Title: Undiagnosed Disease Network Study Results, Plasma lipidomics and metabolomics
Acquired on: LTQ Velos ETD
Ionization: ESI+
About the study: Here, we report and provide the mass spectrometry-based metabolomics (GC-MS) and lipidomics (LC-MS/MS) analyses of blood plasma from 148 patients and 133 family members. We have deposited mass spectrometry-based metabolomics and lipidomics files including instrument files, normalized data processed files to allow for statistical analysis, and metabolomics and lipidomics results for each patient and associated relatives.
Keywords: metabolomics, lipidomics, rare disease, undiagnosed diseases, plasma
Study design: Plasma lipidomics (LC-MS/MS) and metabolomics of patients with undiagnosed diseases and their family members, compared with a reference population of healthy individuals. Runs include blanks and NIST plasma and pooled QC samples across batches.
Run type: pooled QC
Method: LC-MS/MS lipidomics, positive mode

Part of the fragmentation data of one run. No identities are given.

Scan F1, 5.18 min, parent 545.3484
strong (>30%): 509.4587
medium (5-30%): 485.2788 513.2966 527.3451
weak (<5%): 528.2526

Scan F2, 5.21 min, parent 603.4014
strong (>30%): 155.0100 269.2260 287.2362 361.2730
medium (5-30%): 175.1480 189.1639 203.1794 259.2403 317.0619 441.2404

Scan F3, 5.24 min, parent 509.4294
strong (>30%): 356.2760 478.3625
medium (5-30%): 154.0695 453.2267
weak (<5%): 123.1219 357.0754 491.4199

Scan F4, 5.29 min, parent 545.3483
strong (>30%): 509.3034
medium (5-30%): 478.3510 485.0169 487.1804 527.1027
weak (<5%): 513.3636

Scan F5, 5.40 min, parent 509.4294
strong (>30%): 356.3052 478.3930
medium (5-30%): 154.0574 453.2269 491.3194
weak (<5%): 123.1212

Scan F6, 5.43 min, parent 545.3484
strong (>30%): 509.4796
medium (5-30%): 485.2822 487.0969 510.1308 527.4456 528.2508 536.8651
weak (<5%): 245.3024 401.3695 433.3730

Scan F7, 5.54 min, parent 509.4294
strong (>30%): 154.0504 356.2078
medium (5-30%): 453.2154 478.3152
weak (<5%): 339.2812 454.1599 491.2936

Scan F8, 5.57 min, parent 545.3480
strong (>30%): 509.3394
medium (5-30%): 184.1561 478.3063 484.9942 487.1251 508.2896 526.2440 528.4378
weak (<5%): 500.8383 527.2043

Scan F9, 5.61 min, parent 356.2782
strong (>30%): 123.0537 140.0338 154.1323 356.2759
medium (5-30%): 199.0947 217.0202 311.2463 325.1561 338.1585 339.2078

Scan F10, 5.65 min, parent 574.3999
strong (>30%): 375.1705 431.2331
medium (5-30%): 110.0357 133.0859 265.2000 265.2652 377.1945 455.1814 487.2905 541.3918

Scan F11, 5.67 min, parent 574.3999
strong (>30%): 431.1897 487.2665 556.3730 557.4235
medium (5-30%): 514.3172 515.1862 516.2399 520.5092 539.2917 555.3531

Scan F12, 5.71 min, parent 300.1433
strong (>30%): 183.2228 241.0570 283.2573
medium (5-30%): 198.9955 200.0456 242.0638 242.8857 244.2992 254.2636 282.0630

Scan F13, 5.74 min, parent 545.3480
strong (>30%): 509.4007
medium (5-30%): 360.4167 410.4478 502.3788 526.2383 527.4199
weak (<5%): 301.3560 444.9955 484.8978 489.9588

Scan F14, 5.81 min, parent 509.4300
strong (>30%): 356.2635 453.1921 478.4528
medium (5-30%): 154.0526 454.2031 491.4125
weak (<5%): 357.2452

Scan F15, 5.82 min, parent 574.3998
strong (>30%): 375.1703 431.2341
medium (5-30%): 266.1715 296.0633 358.9096 376.3144 377.1988 455.1844 487.2956 539.4205

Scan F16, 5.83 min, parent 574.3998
strong (>30%): 431.2435 452.4441 487.2527 556.4848
medium (5-30%): 451.4295 455.1921 514.1715 516.3286 555.4660 557.4414

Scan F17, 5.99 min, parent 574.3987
strong (>30%): 431.1786 487.2184
medium (5-30%): 375.1630 377.2999 455.2465 481.1369 556.5278 557.3880
weak (<5%): 459.4773 514.2023

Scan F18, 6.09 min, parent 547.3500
strong (>30%): 509.3690 529.3783 530.2648
medium (5-30%): 465.4497 487.2694 489.2157 490.3600 511.4337 515.1616 528.4392

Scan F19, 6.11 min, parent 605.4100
strong (>30%): 547.3007
medium (5-30%): 477.3503 546.1313 586.7984 587.4722 588.4297
weak (<5%): 569.5131 573.1485

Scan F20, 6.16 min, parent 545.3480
strong (>30%): 184.0728
medium (5-30%): 104.1068 185.0770 484.1879 509.4300
weak (<5%): 184.8547 201.2022 267.9299 274.3376 452.4024

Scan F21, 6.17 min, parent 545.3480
strong (>30%): 184.0290 509.4192 527.3688
medium (5-30%): 185.0441 484.4571 487.0713 490.3150 526.3477 528.3542
weak (<5%): 485.3477

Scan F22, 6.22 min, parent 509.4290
strong (>30%): 356.2629
medium (5-30%): 154.0565 478.3404
weak (<5%): 123.0353 491.2885

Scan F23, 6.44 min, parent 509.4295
strong (>30%): 356.2623
medium (5-30%): 154.0665 478.3633
weak (<5%): 385.2903 491.3688

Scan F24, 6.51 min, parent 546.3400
strong (>30%): 184.0730 185.0766
medium (5-30%): 104.1066 186.0773

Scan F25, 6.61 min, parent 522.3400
strong (>30%): 184.0730 185.0766
medium (5-30%): 186.0773
weak (<5%): 104.1066 504.3342

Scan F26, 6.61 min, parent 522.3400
strong (>30%): 184.0332 185.0153 504.3139
medium (5-30%): 186.0229 503.3510
weak (<5%): 502.3110

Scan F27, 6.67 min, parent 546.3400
strong (>30%): 104.1066 184.0729 185.0765
medium (5-30%): 105.1098 186.0773 528.3347 546.3448

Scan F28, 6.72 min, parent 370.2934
strong (>30%): 123.0616 154.1215
medium (5-30%): 81.1037 98.0788 199.0337 217.1530 339.3013 352.4278
weak (<5%): 95.0928

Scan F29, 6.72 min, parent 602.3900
strong (>30%): 104.1065
medium (5-30%): 133.0850 185.9008 221.0057 266.0621 483.2479 486.2821 502.2953 542.3182 567.0540

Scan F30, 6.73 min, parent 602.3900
strong (>30%): 544.3141
medium (5-30%): 542.2982 584.6115 585.3959
weak (<5%): 543.3522

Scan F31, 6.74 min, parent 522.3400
strong (>30%): 104.1066 184.0729 185.0765
medium (5-30%): 105.1099 186.0772 504.3339 522.3447

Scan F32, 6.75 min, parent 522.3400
strong (>30%): 183.9927 504.2484
medium (5-30%): 184.9850 185.9928 503.2324
weak (<5%): 502.2379

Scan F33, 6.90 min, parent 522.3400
strong (>30%): 104.1065 184.0727 185.0764
medium (5-30%): 105.1097 186.0771 504.3343 522.3443
weak (<5%): 461.2031

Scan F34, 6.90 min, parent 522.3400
strong (>30%): 504.2649
medium (5-30%): 184.0074 184.9889 186.0461 503.3175
weak (<5%): 502.2676

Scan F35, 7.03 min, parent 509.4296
strong (>30%): 184.0337 356.2792 490.3153 491.3230
medium (5-30%): 154.0551 185.0441 385.2768 478.3767
weak (<5%): 104.0816

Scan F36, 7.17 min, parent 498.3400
strong (>30%): 184.0728 185.0764 186.0772
weak (<5%): 104.1063 498.3359

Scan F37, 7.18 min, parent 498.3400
strong (>30%): 184.0100 185.0191 479.3156 480.2891
medium (5-30%): 186.0187
weak (<5%): 478.3358

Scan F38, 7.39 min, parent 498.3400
strong (>30%): 104.1066 184.0729 185.0765
medium (5-30%): 105.1098 186.0772 480.3342 498.3450
weak (<5%): 479.3313

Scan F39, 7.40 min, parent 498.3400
strong (>30%): 184.0181 479.3036
medium (5-30%): 104.0658 185.0046 480.2373
weak (<5%): 105.0522

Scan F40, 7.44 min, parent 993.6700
strong (>30%): 496.3266 497.2974 498.2891 600.4059
medium (5-30%): 478.3141 479.3150 480.3306 511.3142 599.4052 601.3798

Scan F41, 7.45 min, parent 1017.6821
strong (>30%): 184.0729
medium (5-30%): 104.1066 496.3387 522.3542
weak (<5%): 478.3282

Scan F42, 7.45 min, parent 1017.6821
strong (>30%): 496.2427 522.2155 625.3300
medium (5-30%): 478.2219 504.2639 510.2433 536.2355 679.2936

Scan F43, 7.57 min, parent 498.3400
strong (>30%): 104.1065 184.0728 185.0765
medium (5-30%): 105.1098 186.0772 480.3341 498.3446

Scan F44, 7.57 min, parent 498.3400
strong (>30%): 183.9999 479.2852 480.2664
medium (5-30%): 104.0325 184.9876 185.9902 478.4072
weak (<5%): 105.0110

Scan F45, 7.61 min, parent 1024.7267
strong (>30%): 104.1067 184.0731 496.3390 529.3990
medium (5-30%): 478.3283 511.3886
weak (<5%): 258.1097

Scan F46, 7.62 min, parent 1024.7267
strong (>30%): 496.2626 529.3382
medium (5-30%): 478.2562 510.2891 511.3239 543.3386 599.3600 632.4030
weak (<5%): 528.5291

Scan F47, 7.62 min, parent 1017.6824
strong (>30%): 104.1066 184.0730 496.3387 522.3542
medium (5-30%): 478.3282 504.3440
weak (<5%): 258.1096

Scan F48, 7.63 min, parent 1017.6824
strong (>30%): 496.2938 522.3108
medium (5-30%): 478.2834 504.3043 510.3229 536.3423 599.3738 625.3875

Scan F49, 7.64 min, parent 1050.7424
strong (>30%): 104.1068 184.0732 522.3549 529.3992
medium (5-30%): 504.3447 511.3889 523.3586 530.4012
weak (<5%): 258.1098

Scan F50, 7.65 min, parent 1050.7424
strong (>30%): 522.2692 529.3297
medium (5-30%): 504.2784 511.3258 536.2986 543.3481 625.3796 632.4286
weak (<5%): 528.4910

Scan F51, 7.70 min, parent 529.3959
strong (>30%): 184.0142 511.4011 512.3537
medium (5-30%): 185.0226

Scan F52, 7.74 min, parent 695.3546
strong (>30%): 184.0030 591.1270 637.4850 658.6926 677.1935
medium (5-30%): 497.2260 501.8514 506.3336 592.0823 680.4094

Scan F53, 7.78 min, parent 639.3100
strong (>30%): 583.2476
medium (5-30%): 394.0889 395.0908 526.1825 527.1850 582.2448 639.3109
weak (<5%): 338.0270 393.0846

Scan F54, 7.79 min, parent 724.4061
strong (>30%): 581.2422 637.3045
medium (5-30%): 142.8923 184.0737 248.2159 285.1642 449.2668 469.0818 525.1777
weak (<5%): 173.0193

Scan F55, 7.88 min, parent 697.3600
strong (>30%): 637.1931
medium (5-30%): 638.2992 639.4046

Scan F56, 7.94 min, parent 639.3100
strong (>30%): 583.2485
medium (5-30%): 394.0895 395.0913 526.1835 527.1856 582.2459 639.3117
weak (<5%): 393.0858

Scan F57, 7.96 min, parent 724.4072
strong (>30%): 621.2754 637.3458 706.8201 707.5488
medium (5-30%): 326.2595 454.2191 482.3757 666.3256 677.4048 690.5992

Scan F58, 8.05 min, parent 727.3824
strong (>30%): 369.1820 613.2681 669.3305
medium (5-30%): 313.1186 557.2090 727.3884
weak (<5%): 526.1559

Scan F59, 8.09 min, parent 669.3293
strong (>30%): 369.1822 557.2055 613.2684 669.3312
medium (5-30%): 181.0259 245.0936 283.1090 313.1197
weak (<5%): 383.1979 501.1442

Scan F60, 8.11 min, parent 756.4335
strong (>30%): 369.1820 613.2681 669.3306
medium (5-30%): 313.1187 557.2051
weak (<5%): 283.1086

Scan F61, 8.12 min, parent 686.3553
strong (>30%): 184.0726 255.2300 386.2084 401.2082 468.1397
medium (5-30%): 104.1073 357.1138 445.2668 652.0244 665.0423

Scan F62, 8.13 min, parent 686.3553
strong (>30%): 669.3203
medium (5-30%): 468.1430 626.4161 627.2754 668.6880
weak (<5%): 184.0663 255.2810 425.2814 431.2439 583.1315

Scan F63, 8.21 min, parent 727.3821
strong (>30%): 613.2692 669.3301
medium (5-30%): 241.9430 369.1808 497.2942 538.8040 557.2039 657.1248 658.5365 678.0006

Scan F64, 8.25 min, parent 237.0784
strong (>30%): 104.0737 219.2507
medium (5-30%): 105.1182 123.0350 134.9588 135.8499 138.0204 179.1400 193.1878 195.2068

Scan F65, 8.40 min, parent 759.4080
strong (>30%): 401.2081
medium (5-30%): 164.9203 184.0729 241.0622 245.0935 701.3546
weak (<5%): 189.0308 301.1544 371.1980 677.4012

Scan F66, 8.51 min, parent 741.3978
strong (>30%): 219.1740 220.1774 522.3354 627.2841 683.3461
medium (5-30%): 170.0563 184.0726 303.1654 369.1818 521.3303

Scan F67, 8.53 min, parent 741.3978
strong (>30%): 683.2793
medium (5-30%): 219.1502 522.3878 656.3567
weak (<5%): 521.3229 523.3008 659.3445 681.5330 723.4420

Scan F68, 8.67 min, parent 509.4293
strong (>30%): 154.0321 356.2138 478.2689
medium (5-30%): 104.1374 198.0991 449.2629 491.3874

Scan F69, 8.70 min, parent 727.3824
strong (>30%): 639.3422 640.4120 669.2628 709.3277
medium (5-30%): 265.1010 641.3332 642.1967 667.4615 691.4457 710.3855

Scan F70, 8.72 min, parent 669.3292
strong (>30%): 369.1822 557.2054 613.2684 669.3309
medium (5-30%): 181.0259 245.0936 283.1090 313.1197
weak (<5%): 339.1715 501.1439

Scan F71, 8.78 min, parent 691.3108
strong (>30%): 691.3119
medium (5-30%): 184.0731
weak (<5%): 185.0768

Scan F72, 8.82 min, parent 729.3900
strong (>30%): 670.3806 671.3074
medium (5-30%): 473.3222 589.4404 637.0500 643.4302 644.3260 669.2947 711.3913
weak (<5%): 546.4626

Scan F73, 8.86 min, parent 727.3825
strong (>30%): 642.3210 669.3042 727.3928
medium (5-30%): 603.2345 609.3716 645.3311 668.3668 691.2808 709.3521 710.5258

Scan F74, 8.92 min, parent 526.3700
strong (>30%): 104.1067 184.0730 185.0766
medium (5-30%): 105.1099 186.0774 508.3655 526.3765
weak (<5%): 507.3638

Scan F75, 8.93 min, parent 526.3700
strong (>30%): 184.0409 507.3813 508.3443
medium (5-30%): 185.0474 186.0435
weak (<5%): 506.4478

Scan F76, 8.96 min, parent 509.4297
strong (>30%): 356.1934 449.2116
medium (5-30%): 154.0330 448.2711 450.2986 478.3785

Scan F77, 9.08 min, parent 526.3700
strong (>30%): 104.1066 184.0730 185.0765 526.3765
medium (5-30%): 105.1099 186.0773 508.3653

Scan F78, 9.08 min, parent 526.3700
strong (>30%): 184.0164 507.3332 508.3081
medium (5-30%): 185.0306 186.0170
weak (<5%): 506.4107

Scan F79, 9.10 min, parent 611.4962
strong (>30%): 417.4351 418.2845 558.3018 593.4276 594.4027
medium (5-30%): 194.1000 356.0400 553.3547 557.2996 579.3777

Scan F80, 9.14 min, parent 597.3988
strong (>30%): 219.1739
weak (<5%): 565.3810

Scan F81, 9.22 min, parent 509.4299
strong (>30%): 154.0287 356.2317
medium (5-30%): 478.4144 491.3067
weak (<5%): 357.3022

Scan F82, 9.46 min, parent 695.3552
strong (>30%): 637.2367 677.4983
medium (5-30%): 184.0510 308.9876 546.3387 575.4259 610.2833 613.0417 637.9044 676.5661

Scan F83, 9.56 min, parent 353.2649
strong (>30%): 173.2104 295.1180 307.1961 335.3697 336.2446
medium (5-30%): 97.1088 130.9910 172.1967 230.2064 334.2961

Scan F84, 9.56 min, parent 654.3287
strong (>30%): 542.1595 598.2219
medium (5-30%): 329.0960 330.1003 409.0630 410.0656 541.1566 597.2177 637.3038
weak (<5%): 486.0982

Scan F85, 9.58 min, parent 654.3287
strong (>30%): 598.1318 637.1747
medium (5-30%): 542.1297 597.0541
weak (<5%): 541.1251 569.1887 599.0699

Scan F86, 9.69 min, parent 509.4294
strong (>30%): 356.1520
medium (5-30%): 153.9941 180.9963 240.0169 478.3137 491.3671

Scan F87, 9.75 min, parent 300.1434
strong (>30%): 282.3430 283.2922
medium (5-30%): 200.0328 229.2306 245.1808 255.1605
weak (<5%): 111.0881 199.1615 246.1135 283.9763

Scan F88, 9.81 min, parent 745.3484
strong (>30%): 631.2341 687.2960
medium (5-30%): 133.0856 184.0729 387.1474 562.4141 575.1697 632.2425 688.3028
weak (<5%): 164.9214

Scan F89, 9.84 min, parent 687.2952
strong (>30%): 387.1481 575.1715 631.2341
medium (5-30%): 198.9919 331.0853 519.1088 687.2964

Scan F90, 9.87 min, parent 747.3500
strong (>30%): 689.2654
medium (5-30%): 687.1479 688.2703
weak (<5%): 644.2661 729.3301

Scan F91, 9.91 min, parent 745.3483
strong (>30%): 184.0730 631.2335
medium (5-30%): 185.8215 265.0493 317.7842 387.1478 571.2712 589.1478 677.9039 687.2932

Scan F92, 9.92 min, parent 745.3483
strong (>30%): 687.2362
medium (5-30%): 184.1263 660.2646 685.3164 727.5618
weak (<5%): 728.6547

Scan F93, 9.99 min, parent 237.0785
strong (>30%): 104.0316 219.2040
medium (5-30%): 105.0495 135.0486 155.1343 159.0617 180.1596 195.0583 201.2495 205.1702

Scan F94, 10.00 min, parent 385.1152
strong (>30%): 163.0601
medium (5-30%): 149.0445 181.0706 281.0505 299.0608
weak (<5%): 147.0653 237.0790 297.0451 385.1167

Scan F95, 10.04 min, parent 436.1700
strong (>30%): 387.0470
medium (5-30%): 237.0545 239.0733 417.2789 418.3871 419.0848
weak (<5%): 238.1232 385.7395

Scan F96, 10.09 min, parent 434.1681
strong (>30%): 236.9874 385.0153
medium (5-30%): 416.2595 417.0540
weak (<5%): 384.1773 415.2970

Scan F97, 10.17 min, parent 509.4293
strong (>30%): 154.0817 356.2644 478.4011
medium (5-30%): 357.2891 449.2242 491.4196

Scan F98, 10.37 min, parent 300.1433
strong (>30%): 283.2875
medium (5-30%): 108.9827 145.1024 151.0428 159.0902 200.0516 241.1828 255.1384 271.8923 282.2674

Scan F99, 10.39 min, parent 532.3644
strong (>30%): 378.2888 379.3109 473.2303 474.3688 475.1932 496.5310 513.7809 514.4565 515.2694
medium (5-30%): 445.2521

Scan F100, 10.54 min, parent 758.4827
strong (>30%): 184.0729 575.4253
medium (5-30%): 120.9661 283.2642 385.2696 407.2558 505.2284 699.4276 699.9165
weak (<5%): 386.9586
